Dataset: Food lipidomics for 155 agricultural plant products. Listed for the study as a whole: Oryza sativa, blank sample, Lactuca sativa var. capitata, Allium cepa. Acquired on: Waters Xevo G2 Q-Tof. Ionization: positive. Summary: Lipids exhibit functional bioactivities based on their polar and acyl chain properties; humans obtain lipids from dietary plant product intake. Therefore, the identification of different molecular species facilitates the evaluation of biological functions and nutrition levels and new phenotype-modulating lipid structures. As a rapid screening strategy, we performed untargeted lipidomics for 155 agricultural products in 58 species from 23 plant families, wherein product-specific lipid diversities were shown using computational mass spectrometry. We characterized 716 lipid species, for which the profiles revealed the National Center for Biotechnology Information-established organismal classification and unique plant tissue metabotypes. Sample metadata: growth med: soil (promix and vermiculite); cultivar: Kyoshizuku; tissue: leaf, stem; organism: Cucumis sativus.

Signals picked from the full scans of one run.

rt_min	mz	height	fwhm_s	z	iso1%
9.54	950.866	7.3e2	4	-	-
9.54	823.735	6.3e2	3	-	-
9.54	847.810	5.2e2	7	-	-
9.55	183.150	7.2e2	7	-	-
9.55	907.636	5.7e2	2	-	-
9.55	949.840	5.2e2	2	-	-
9.55	909.646	7.2e2	2	1	45
9.55	819.786	5.1e2	2	-	-
9.55	219.172	3.5e2	2	-	-
9.56	871.571	1.6e3	6	-	-
9.56	190.958	1.0e3	7	-	-
9.56	409.388	8.1e2	2	-	-
9.56	537.437	7.7e2	5	-	-
9.56	756.551	5.7e2	2	1	57
9.56	859.806	1.7e3	6	-	-
9.56	147.932	1.2e3	17	-	-
9.56	690.499	1.0e3	2	-	-
9.56	714.534	4.6e2	3	-	-
9.56	1000.690	3.7e2	2	-	-
9.56	936.872	3.7e2	2	-	-
9.56	199.173	3.7e2	2	-	-
9.57	818.771	9.6e2	6	-	-
9.57	1050.933	6.9e2	2	-	-
9.57	695.466	6.8e2	3	-	-
9.57	934.834	4.1e2	1	-	-
9.57	171.147	3.9e2	1	-	-
9.57	562.523	6.2e2	3	-	-
9.57	845.795	5.8e2	1	-	-
9.57	167.034	4.6e2	7	-	-
9.57	823.724	4.3e2	2	-	-
9.57	156.137	4.3e2	6	-	-
9.57	997.694	3.4e2	2	1	88
9.58	563.547	7.2e2	3	-	-
9.58	862.832	4.7e2	1	-	-
9.58	936.833	3.7e2	3	-	-
9.58	992.852	8.1e2	1	-	-
9.58	151.115	5.8e2	1	-	-
9.58	711.485	5.8e2	1	-	-
9.58	757.552	4.9e2	3	-	-
9.58	907.646	4.9e2	3	-	-
9.58	880.827	4.7e2	2	-	-
9.58	951.849	3.6e2	3	-	-
9.58	712.479	7.9e2	4	-	-
9.58	562.544	4.6e2	2	-	-
9.58	889.806	3.9e2	2	-	-
9.58	199.179	3.4e2	2	-	-
9.59	155.117	7.3e2	6	-	-
9.59	892.824	6.1e2	2	-	-
9.59	339.301	4.4e2	2	-	-
9.59	427.377	6.4e2	4	-	-
9.59	156.140	4.5e2	5	-	-
9.59	932.841	4.4e2	3	-	-
9.60	190.962	7.6e2	2	-	-
9.60	713.481	5.4e2	2	-	-
9.60	155.121	5.3e2	5	-	-
9.60	892.530	4.0e2	3	-	-
9.60	167.037	4.1e2	2	-	-
9.60	129.101	4.1e2	8	-	-
9.60	716.526	3.5e2	6	-	-
9.61	695.458	5.8e2	5	-	-
9.61	909.667	5.7e2	2	-	-
9.61	712.493	1.3e3	8	-	-
9.61	171.151	4.6e2	3	-	-
9.61	597.473	3.4e2	2	-	-
9.62	714.481	8.7e2	2	-	-
9.62	894.546	7.8e2	4	-	-
9.62	386.399	5.9e2	5	-	-
9.62	142.123	4.7e2	8	-	-
9.62	664.699	4.7e2	2	-	-
9.62	931.848	1.2e3	5	1	42
9.62	139.125	7.1e2	2	-	-
9.62	689.488	5.8e2	2	-	-
9.62	690.501	1.0e3	3	-	-
9.63	893.536	9.5e2	6	-	-
9.63	129.105	6.8e2	3	-	-
9.63	183.153	6.0e2	3	-	-
9.63	671.466	3.5e2	3	-	-
9.63	871.562	1.2e3	3	-	-
9.63	279.161	6.5e2	4	-	-
9.63	693.432	4.3e2	3	-	-
9.64	711.478	8.0e2	1	-	-
9.64	972.900	7.5e2	3	1	63
9.64	971.852	5.1e2	2	-	-
9.64	691.521	3.5e2	2	-	-
9.65	301.219	6.9e2	2	-	-
9.65	756.546	6.5e2	6	-	-
9.65	859.785	3.8e2	2	-	-
9.65	371.310	3.7e2	2	-	-
9.65	958.869	3.4e2	2	-	-
9.65	688.489	1.5e3	9	1	35
9.65	712.501	5.5e2	2	-	-
9.65	1050.937	3.8e2	4	-	-
9.66	147.932	1.2e3	32	-	-
9.66	188.959	1.2e3	16	-	-
9.66	125.107	6.6e2	4	-	-
9.66	908.526	4.0e2	2	-	-
9.66	872.558	8.5e2	3	-	-
9.66	956.860	6.2e2	5	-	-
9.66	711.449	6.0e2	2	-	-
9.66	171.139	4.7e2	1	-	-
9.66	537.446	4.2e2	2	1	43
9.66	1006.890	1.2e3	4	-	-
9.66	149.024	8.6e2	5	-	-
9.66	553.447	5.6e2	1	-	-
9.67	871.569	1.6e3	2	-	-
9.67	710.473	1.0e3	3	-	-
9.67	114.092	6.7e2	8	-	-
9.67	689.486	5.6e2	2	-	-
9.67	898.826	6.5e2	2	-	-
9.67	782.573	3.6e2	3	-	-
9.68	766.734	3.8e2	2	-	-
9.68	158.157	3.7e2	3	-	-
9.68	857.826	4.7e2	3	1	53
9.68	691.510	4.3e2	5	-	-
9.68	894.562	4.0e2	3	-	-
9.69	756.568	5.0e2	2	-	-
9.69	279.163	5.0e2	2	-	-
9.69	717.448	4.1e2	4	1	43
9.69	167.036	3.6e2	3	-	-
9.70	427.374	6.3e2	2	-	-
9.70	856.819	7.2e2	4	-	-
9.70	155.121	5.9e2	8	-	-
9.70	235.170	5.4e2	1	-	-
9.70	170.132	1.1e3	6	-	-
9.70	893.558	5.6e2	3	-	-
9.70	392.286	4.6e2	12	-	-
9.70	536.457	4.5e2	4	-	-
9.72	881.833	9.4e2	7	1	46
9.72	693.445	5.0e2	8	-	-
9.72	111.096	3.9e2	5	-	-
9.73	1049.906	1.1e3	7	1	33
9.73	1136.936	8.5e2	5	-	-
9.73	881.818	6.7e2	5	-	-
9.73	171.150	6.7e2	5	-	-
9.73	730.482	4.8e2	4	2	48
9.73	207.161	3.8e2	6	-	-
9.74	858.808	1.2e3	6	-	-
9.74	880.837	9.9e2	6	-	-
9.74	1026.831	9.0e2	5	-	-
9.74	1047.891	6.9e2	5	-	-
9.75	1136.968	6.0e2	6	1	93
9.75	1150.972	4.1e2	8	-	-
9.76	747.601	1.2e3	8	-	-
9.76	190.955	8.0e2	5	-	-
9.76	859.824	7.5e2	4	-	-
9.76	149.021	5.4e2	5	-	-
9.76	729.470	4.0e2	4	-	-
9.78	908.832	1.6e3	6	-	-
9.78	1090.903	1.1e3	5	-	-
9.78	950.859	3.4e2	5	1	94
9.79	1025.820	5.4e2	8	-	-
9.79	279.158	3.4e2	6	-	-
9.80	748.603	1.3e3	7	1	16
9.80	907.526	9.3e2	5	-	-
9.80	1111.751	8.4e2	4	1	56
9.80	427.383	5.7e2	7	-	-
9.80	729.958	4.4e2	4	-	-
9.80	1089.940	4.1e2	4	1	54
9.80	872.572	1.1e3	4	-	-
9.80	780.543	1.1e3	4	1	54
9.80	758.560	1.0e3	5	-	-
9.80	1064.923	7.9e2	2	-	-
9.80	1049.887	6.9e2	7	-	-
9.80	1109.752	6.2e2	7	-	-
9.80	171.146	4.4e2	8	-	-
9.80	982.877	4.2e2	6	-	-
9.81	183.151	8.5e2	8	-	-
9.81	906.840	7.2e2	3	-	-
9.81	1046.914	7.2e2	5	-	-
9.81	848.819	6.2e2	4	-	-
9.81	782.565	5.1e2	4	-	-
9.81	908.514	5.0e2	3	-	-
9.82	797.511	1.6e3	2	-	-
9.82	778.529	1.1e3	5	-	-
9.82	793.544	1.1e3	3	-	-
9.82	893.542	8.2e2	7	-	-
9.82	784.580	4.9e2	4	-	-
9.82	779.543	4.8e2	6	-	-
9.82	888.828	4.2e2	4	-	-
9.82	835.619	3.4e2	6	-	-
9.82	937.542	3.4e2	4	-	-
9.83	871.578	1.5e3	10	-	-
9.83	151.122	6.6e2	4	-	-
9.83	715.486	4.7e2	4	-	-
9.84	199.169	4.5e2	5	-	-
9.84	156.143	3.4e2	7	-	-
9.85	954.610	1.5e3	4	1	45
9.85	780.557	7.3e2	2	-	-
9.85	691.498	5.3e2	3	-	-
9.85	798.514	5.1e2	5	-	-
9.85	575.496	3.9e2	5	-	-
9.85	786.595	3.8e2	4	-	-
9.85	1024.901	3.8e2	4	-	-
9.85	887.820	3.6e2	5	-	-
9.85	875.828	3.5e2	2	-	-
9.86	1046.879	9.7e2	2	-	-
9.86	695.451	5.2e2	2	-	-
9.86	1488.009	4.3e2	1	-	-
9.87	391.286	1.6e3	4	-	-
9.87	688.490	1.3e3	2	-	-
9.87	758.571	9.9e2	2	-	-
9.87	759.563	6.7e2	4	-	-
9.87	895.535	5.3e2	1	-	-
9.87	301.219	5.0e2	3	-	-
9.87	820.598	3.6e2	4	-	-
9.87	690.507	1.0e3	2	-	-
9.87	873.591	3.7e2	2	-	-
9.87	848.828	5.6e2	4	-	-
9.87	744.008	4.5e2	5	-	-
9.87	671.458	3.5e2	5	-	-
9.88	713.480	9.6e2	3	-	-
9.88	1046.896	6.0e2	2	-	-
9.88	730.462	5.8e2	2	-	-
9.88	944.858	5.1e2	2	-	-
9.88	1461.998	4.2e2	1	-	-
9.88	954.597	4.1e2	2	-	-
9.88	716.512	3.9e2	7	-	-
9.89	1061.905	1.2e3	2	-	-
9.89	756.552	1.0e3	3	-	-
9.89	911.858	6.5e2	2	-	-
9.89	712.480	1.0e3	7	-	-
9.89	716.528	8.7e2	2	1	15
9.89	797.508	7.6e2	2	-	-
9.89	717.436	6.8e2	2	-	-
9.89	427.365	5.2e2	3	-	-
9.89	125.108	5.0e2	4	-	-
9.89	137.108	3.6e2	3	-	-
9.90	128.108	1.0e3	21	-	-
9.90	743.505	4.4e2	2	-	-
9.90	888.842	4.2e2	8	-	-
9.90	714.529	3.8e2	3	-	-
9.90	170.130	1.6e3	12	-	-
9.90	188.954	9.9e2	2	-	-
9.90	710.468	8.7e2	5	-	-
9.90	129.103	7.8e2	2	-	-
9.90	715.513	5.9e2	2	-	-
9.90	693.441	4.9e2	2	-	-
9.90	713.977	4.7e2	2	-	-
9.90	691.511	3.7e2	4	-	-
9.91	910.826	7.1e2	3	-	-
9.91	167.033	4.6e2	2	-	-
9.91	450.355	4.3e2	2	-	-
9.91	207.155	3.6e2	4	-	-
9.91	183.149	8.3e2	4	-	-
9.91	199.171	6.0e2	2	-	-
9.91	911.841	5.8e2	2	-	-
9.91	757.552	6.1e2	1	-	-
9.91	714.516	5.8e2	4	-	-
9.91	114.094	4.8e2	5	-	-
9.92	171.148	7.4e2	2	-	-
9.92	114.091	5.9e2	5	-	-
9.92	689.502	5.5e2	3	-	-
9.92	142.123	4.9e2	3	-	-
9.92	427.374	7.1e2	3	-	-
9.92	711.462	3.4e2	4	-	-
9.93	712.501	7.7e2	2	-	-
9.93	155.118	7.2e2	10	-	-
9.93	1063.913	5.9e2	2	-	-
9.93	780.564	5.0e2	2	-	-
9.93	1428.961	7.0e2	1	-	-
9.93	693.453	5.9e2	3	-	-
9.93	933.837	4.4e2	2	-	-
9.94	188.960	9.5e2	7	-	-
9.94	939.862	7.0e2	2	-	-
9.94	190.958	6.2e2	1	-	-
9.94	241.202	5.7e2	2	-	-
9.94	714.472	4.3e2	2	-	-
9.94	536.437	1.1e3	2	-	-
9.94	907.854	3.9e2	2	-	-
9.95	932.831	4.8e2	3	-	-
9.95	870.831	3.9e2	3	-	-
9.95	158.152	3.7e2	2	-	-
9.95	893.532	1.0e3	2	-	-
9.95	537.432	4.1e2	3	-	-
9.95	940.870	1.1e3	3	1	45
9.95	932.867	7.7e2	3	-	-
9.95	198.159	7.0e2	2	-	-
9.95	989.723	4.1e2	3	-	-
9.96	207.159	5.6e2	4	-	-
9.96	711.475	5.5e2	5	-	-
9.96	846.813	9.6e2	3	-	-
9.96	714.503	9.1e2	2	-	-
9.96	987.707	4.6e2	3	-	-
9.96	450.361	4.5e2	5	-	-
9.96	156.138	4.3e2	6	-	-
9.96	545.509	3.7e2	3	-	-
9.97	149.025	9.0e2	15	-	-
9.97	757.564	4.3e2	2	-	-
9.97	153.135	4.1e2	2	-	-
9.97	692.518	3.9e2	2	-	-
9.97	1020.887	1.1e3	3	-	-
9.97	155.115	6.2e2	2	-	-
9.97	713.482	4.7e2	4	-	-
9.97	989.700	3.9e2	4	-	-
9.97	694.447	3.6e2	2	-	-
9.97	894.867	3.5e2	2	-	-
9.98	710.473	8.1e2	5	-	-
9.99	688.491	1.6e3	9	1	43
9.99	536.441	8.0e2	2	-	-
9.99	1022.885	4.1e2	3	-	-
9.99	1020.871	1.0e3	1	-	-
9.99	155.122	7.8e2	1	-	-
9.99	860.801	6.8e2	3	-	-
9.99	715.525	3.8e2	4	-	-
9.99	744.000	3.8e2	2	-	-
9.99	926.881	3.8e2	2	-	-
9.99	900.847	1.0e3	3	-	-
9.99	712.483	8.9e2	7	-	-
9.99	137.111	6.4e2	2	-	-
9.99	907.515	5.1e2	5	1	44
10.00	690.498	1.3e3	8	1	39
10.00	716.536	4.5e2	2	-	-
10.00	941.849	4.0e2	2	-	-
10.00	759.553	3.9e2	1	-	-
10.00	756.544	6.0e2	2	-	-
10.00	940.869	5.7e2	2	-	-
10.00	895.856	4.0e2	3	-	-
10.01	279.158	8.1e2	1	-	-
10.01	754.729	5.5e2	5	-	-
10.01	111.092	1.3e3	1	-	-
10.02	301.217	5.7e2	2	-	-
10.02	575.504	4.0e2	2	-	-
10.02	871.570	1.3e3	4	-	-
10.02	183.149	8.1e2	11	-	-
10.02	114.092	6.4e2	5	-	-
10.02	149.029	4.8e2	2	-	-
10.02	450.352	4.5e2	1	-	-
10.03	714.484	6.0e2	2	-	-
10.03	129.106	4.4e2	5	-	-
10.03	714.511	7.7e2	3	-	-
10.03	392.289	6.4e2	4	-	-
10.03	908.506	4.2e2	2	-	-
10.03	149.929	1.2e3	2	-	-
10.03	1020.871	5.9e2	1	-	-
10.03	111.096	4.0e2	3	-	-
10.04	858.811	9.0e2	1	-	-
10.04	149.022	9.0e2	2	-	-
10.04	142.126	6.5e2	1	-	-
10.04	167.036	3.9e2	3	-	-
10.04	450.358	3.9e2	2	-	-
10.05	188.954	1.0e3	2	-	-
10.05	756.551	7.8e2	5	-	-
10.06	695.458	7.4e2	3	-	-
10.06	691.509	6.9e2	2	-	-
10.06	895.549	5.5e2	2	-	-
10.06	199.170	5.5e2	5	-	-
10.06	713.497	5.1e2	3	-	-
10.06	711.471	4.2e2	4	-	-
10.06	237.185	3.5e2	1	-	-
10.06	714.499	8.0e2	3	1	34
10.06	155.119	6.6e2	8	-	-
10.06	778.534	4.5e2	5	-	-
10.07	149.025	9.2e2	4	-	-
10.07	688.506	8.5e2	4	-	-
10.07	207.158	4.9e2	5	-	-
10.07	846.800	4.4e2	3	-	-
10.07	158.154	3.7e2	1	-	-
10.07	137.109	3.7e2	2	-	-
10.07	545.507	1.1e3	3	1	42
10.07	693.454	5.1e2	2	-	-
10.07	872.590	5.8e2	2	1	58
10.07	760.570	4.3e2	3	-	-
10.08	536.432	1.6e3	9	-	-
10.08	907.518	5.0e2	2	1	72
10.08	758.565	3.8e2	9	-	-
10.08	796.773	3.4e2	2	-	-
10.08	894.547	1.3e3	1	-	-
10.08	757.560	3.8e2	2	-	-
10.09	871.556	1.2e3	2	-	-
10.09	427.381	5.3e2	12	-	-
10.09	780.553	4.3e2	3	-	-
10.09	188.957	8.6e2	4	-	-
10.09	792.557	6.0e2	2	-	-
10.09	892.518	4.9e2	3	-	-
10.09	535.428	4.3e2	2	-	-
10.10	871.570	1.3e3	12	1	80
10.10	1428.947	5.6e2	2	-	-
10.10	301.216	5.3e2	3	-	-
10.12	744.510	6.3e2	4	-	-
10.12	171.150	4.9e2	5	-	-
10.12	142.127	4.2e2	3	-	-
10.12	1427.956	3.5e2	4	-	-
10.12	693.433	3.4e2	3	1	59
10.12	744.999	3.4e2	2	-	-
10.12	958.883	1.1e3	5	1	57
10.12	756.526	5.1e2	3	-	-
10.13	167.034	4.8e2	4	-	-
10.13	757.547	4.8e2	1	-	-
10.13	1000.909	3.9e2	4	-	-
10.13	125.107	8.6e2	2	-	-
10.13	114.090	5.0e2	9	-	-
10.13	213.184	4.2e2	1	-	-
10.13	910.816	7.2e2	3	-	-
10.13	151.122	7.1e2	10	-	-
10.13	716.515	6.0e2	1	-	-
10.13	171.153	5.3e2	4	-	-
10.13	713.502	4.9e2	5	-	-
10.14	155.119	7.4e2	3	-	-
10.14	537.442	5.0e2	4	-	-
10.14	712.488	8.9e2	10	-	-
